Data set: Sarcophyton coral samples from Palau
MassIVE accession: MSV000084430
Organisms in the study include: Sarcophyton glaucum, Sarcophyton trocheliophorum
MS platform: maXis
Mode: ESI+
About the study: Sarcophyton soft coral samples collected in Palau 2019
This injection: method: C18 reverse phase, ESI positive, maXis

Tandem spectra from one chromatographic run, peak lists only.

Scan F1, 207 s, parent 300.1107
184.0908,7 212.0880,14 268.0822,100 269.0855,14 286.0936,4

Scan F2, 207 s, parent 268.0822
130.9734,4 135.0562,3 145.0742,3 156.0569,3 184.0906,75 185.0912,4
196.0941,4 197.1199,3 212.0876,52 213.0976,8 240.0860,4 268.0825,100

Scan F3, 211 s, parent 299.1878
81.0368,5 91.0229,5 105.0376,12 107.0554,7 131.0607,6 133.0725,4
143.0596,6 145.0733,8 147.0898,4 159.0907,6 175.0901,9 183.0927,4
184.0933,6 212.0869,8 213.0911,9 239.1267,4 268.0812,100 269.0860,15
286.0928,6

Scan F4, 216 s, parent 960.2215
339.1828,56 340.1865,15 341.2003,49 342.2017,9 343.2128,7 357.1934,8
644.0096,100 645.0175,15

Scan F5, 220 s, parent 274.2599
84.9267,3 88.0437,6 91.0233,5 102.0606,4 106.0583,12 130.9734,5
142.0506,3 176.9162,3 191.0616,4 192.0730,3 194.9202,3 210.9316,4
212.2179,3 218.0893,3 232.9102,4 242.9286,3 256.2513,21 257.2538,4
274.2590,100

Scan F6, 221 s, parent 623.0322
269.9209,4 289.9295,5 331.9431,10 351.9509,6 373.9551,4 393.9630,18
395.9593,4 413.9702,12 415.9656,10 455.9827,16 457.9781,6 475.9889,18
477.9844,32 540.0038,82 541.0054,10 558.0148,28 623.0315,100

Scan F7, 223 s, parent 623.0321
125.9636,4 289.9311,5 331.9428,9 351.9505,7 353.9471,4 393.9626,17
413.9697,11 415.9647,10 455.9821,16 457.9800,5 475.9895,18 477.9845,30
478.9837,4 540.0039,79 541.0068,10 558.0144,26 623.0320,100

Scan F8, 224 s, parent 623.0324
287.9350,4 289.9301,6 331.9427,11 333.9392,4 351.9490,6 353.9475,4
373.9578,4 393.9632,18 395.9580,4 413.9704,13 415.9661,10 455.9819,18
457.9782,5 475.9903,19 477.9858,33 478.9842,4 540.0037,85 541.0082,10
558.0152,27 623.0317,100

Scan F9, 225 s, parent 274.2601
70.0280,5 84.9255,5 106.0558,12 117.0373,3 158.9034,6 174.9176,3
186.9033,3 194.9148,3 210.9315,6 228.9449,4 230.2297,3 231.2358,3
256.2501,24 257.2499,3 274.2600,100

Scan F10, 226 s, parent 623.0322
269.9227,4 289.9301,6 290.9136,4 329.9467,3 331.9430,11 333.9381,4
351.9507,7 353.9453,4 393.9638,19 395.9606,4 413.9703,12 415.9669,12
455.9814,16 457.9785,6 475.9888,19 477.9854,32 478.9833,4 540.0041,83
541.0053,11 558.0154,25 623.0319,100

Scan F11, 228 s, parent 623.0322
289.9304,6 290.9139,4 331.9426,11 351.9510,6 353.9454,4 393.9627,18
413.9702,12 415.9664,11 455.9820,17 457.9793,6 475.9887,18 477.9849,34
478.9825,4 540.0038,88 541.0070,10 558.0148,29 623.0316,100

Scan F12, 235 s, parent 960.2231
90.9444,6 226.9382,5 325.1990,6 339.1821,62 340.1870,21 341.1985,63
342.2027,20 343.2071,9 357.1919,5 644.0138,100 645.0087,21

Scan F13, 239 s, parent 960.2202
339.1848,69 340.1863,19 341.1978,61 342.2018,15 343.2158,7 357.1948,10
644.0098,100 645.0103,14

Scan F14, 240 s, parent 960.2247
336.1104,81 337.1131,26 339.1835,55 340.1879,15 341.1998,44 342.2035,9
343.2072,4 357.1942,9 644.0129,100 645.0187,13

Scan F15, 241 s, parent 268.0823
184.0907,60 185.0937,8 212.0879,51 213.0918,7 268.0821,100

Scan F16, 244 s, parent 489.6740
268.0817,8 314.0742,11 319.0859,9 328.0906,33 333.1020,35 342.1071,100
343.1096,11 489.6736,11

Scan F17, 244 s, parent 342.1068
109.0344,6 161.1096,5 258.0617,6 268.0821,100 269.0863,15 298.0625,6
305.0712,6 314.0756,20 315.0768,5 316.0711,6 319.0866,4 326.0338,6
328.0867,19 333.0991,5 334.0944,4 339.1193,10 340.1207,5 340.1886,7
342.1066,21

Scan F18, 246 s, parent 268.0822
184.0907,59 185.0955,9 196.0916,2 212.0880,59 213.0906,8 268.0821,100

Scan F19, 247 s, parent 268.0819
184.0910,61 185.0942,8 212.0881,59 213.0902,7 268.0826,100

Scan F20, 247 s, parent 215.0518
84.9263,57 84.9627,11 113.9343,12 115.9749,10 117.0420,10 130.9026,9
131.9037,12 140.8889,13 158.9976,9 163.0073,11 173.0881,12 176.9156,24
184.0892,45 185.0966,15 196.0906,11 212.0871,100

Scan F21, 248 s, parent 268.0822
130.9750,3 184.0899,51 185.0933,8 212.0882,55 213.0908,8 268.0826,100

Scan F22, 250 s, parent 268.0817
84.9266,7 156.0579,5 168.0567,4 184.0912,82 185.0910,4 197.1116,4
212.0887,57 240.0846,3 268.0827,100

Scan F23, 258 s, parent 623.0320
269.9235,4 289.9295,6 290.9160,4 331.9442,8 333.9393,4 351.9509,7
353.9456,4 393.9631,18 395.9598,4 413.9705,13 415.9657,11 455.9833,15
457.9783,5 475.9891,15 477.9855,32 478.9814,4 540.0039,82 541.0071,11
558.0160,27 623.0319,100

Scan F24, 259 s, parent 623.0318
269.9220,4 287.9332,4 289.9305,6 290.9144,4 331.9426,11 351.9498,7
353.9460,4 373.9566,5 393.9631,20 395.9592,4 413.9698,12 415.9662,12
455.9826,17 457.9788,5 475.9887,19 477.9851,31 478.9840,5 540.0034,84
541.0056,10 558.0146,29 623.0320,100

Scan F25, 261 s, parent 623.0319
269.9241,4 289.9284,5 291.9259,4 331.9430,11 351.9503,7 353.9456,5
373.9561,4 393.9622,20 395.9603,4 413.9704,13 415.9660,11 455.9827,18
457.9767,6 475.9881,21 477.9851,37 478.9807,4 540.0035,83 541.0073,9
558.0151,26 623.0317,100

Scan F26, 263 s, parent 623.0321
289.9297,5 331.9431,8 351.9514,7 393.9633,16 413.9691,11 415.9657,10
455.9823,15 457.9806,5 475.9879,15 477.9847,32 540.0042,83 541.0049,9
558.0152,25 623.0320,100

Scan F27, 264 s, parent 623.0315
289.9287,4 331.9437,8 351.9503,6 353.9463,4 393.9634,16 413.9708,10
415.9655,11 455.9824,14 457.9780,4 475.9889,17 477.9854,29 540.0043,74
541.0066,9 558.0144,22 623.0317,100

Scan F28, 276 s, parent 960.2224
226.9355,6 339.1841,58 340.1871,8 341.1991,64 342.1777,4 342.1975,5
343.2084,9 357.1956,15 358.1933,4 622.0294,4 644.0091,100 645.0124,19
690.8138,4

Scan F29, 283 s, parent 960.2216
226.9309,4 337.1030,7 339.1812,47 340.1809,8 341.1988,51 342.1996,7
343.2183,8 357.1925,6 622.0345,4 644.0112,100 645.0153,6 646.0039,5

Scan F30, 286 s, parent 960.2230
226.9349,6 339.1816,40 340.1831,18 341.1996,57 342.2049,6 357.1921,5
594.5781,5 644.0090,100 645.0109,15

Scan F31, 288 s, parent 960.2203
183.1903,8 339.1819,90 340.1883,15 341.1990,65 342.1993,12 343.2153,6
358.1998,6 539.2845,5 644.0102,100 645.0136,12 912.9173,5

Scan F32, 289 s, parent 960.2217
325.2040,6 339.1808,61 340.1921,16 341.1980,58 342.2026,13 357.1973,23
358.1947,6 520.8531,5 623.0293,5 644.0084,100 645.0179,5

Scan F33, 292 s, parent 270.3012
102.0961,2 160.9017,1 171.0931,2 184.1832,2 186.2011,28 187.2040,5
226.2334,2 254.2311,1 270.3008,100

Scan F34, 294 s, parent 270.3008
184.1830,2 186.2003,32 187.2034,4 270.3007,100

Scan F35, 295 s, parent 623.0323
269.9229,4 289.9301,5 331.9437,8 333.9400,4 351.9499,7 353.9442,4
393.9634,18 395.9587,4 413.9688,12 415.9658,11 455.9824,15 457.9802,5
475.9904,19 477.9856,30 478.9850,4 540.0038,82 541.0079,8 558.0144,27
623.0314,100

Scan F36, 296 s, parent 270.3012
102.0967,4 186.2005,29 187.2054,4 270.3007,100

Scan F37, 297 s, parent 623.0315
269.9227,4 289.9301,6 331.9431,8 351.9503,7 393.9628,16 413.9693,11
415.9658,10 455.9830,15 457.9769,4 475.9895,18 477.9854,29 478.9814,4
540.0043,75 541.0065,8 558.0157,24 623.0317,100

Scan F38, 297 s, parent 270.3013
102.0979,2 105.0393,2 123.0544,1 160.9001,1 184.1839,3 186.2000,30
187.2043,4 192.8902,2 226.2389,2 270.3002,100

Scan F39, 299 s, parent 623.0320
269.9204,4 289.9300,5 331.9426,10 351.9509,8 353.9462,4 373.9554,3
393.9628,18 413.9706,12 415.9659,12 455.9826,17 457.9798,5 475.9897,18
477.9849,33 478.9843,4 540.0037,85 541.0066,9 558.0150,26 623.0317,100

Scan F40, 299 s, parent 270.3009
100.0816,2 132.9029,1 135.0535,2 158.1671,3 158.9118,2 159.0938,1
160.8970,2 178.9153,1 184.0942,1 186.1998,29 187.2030,2 195.0983,1
211.9632,1 226.2335,2 270.3009,100
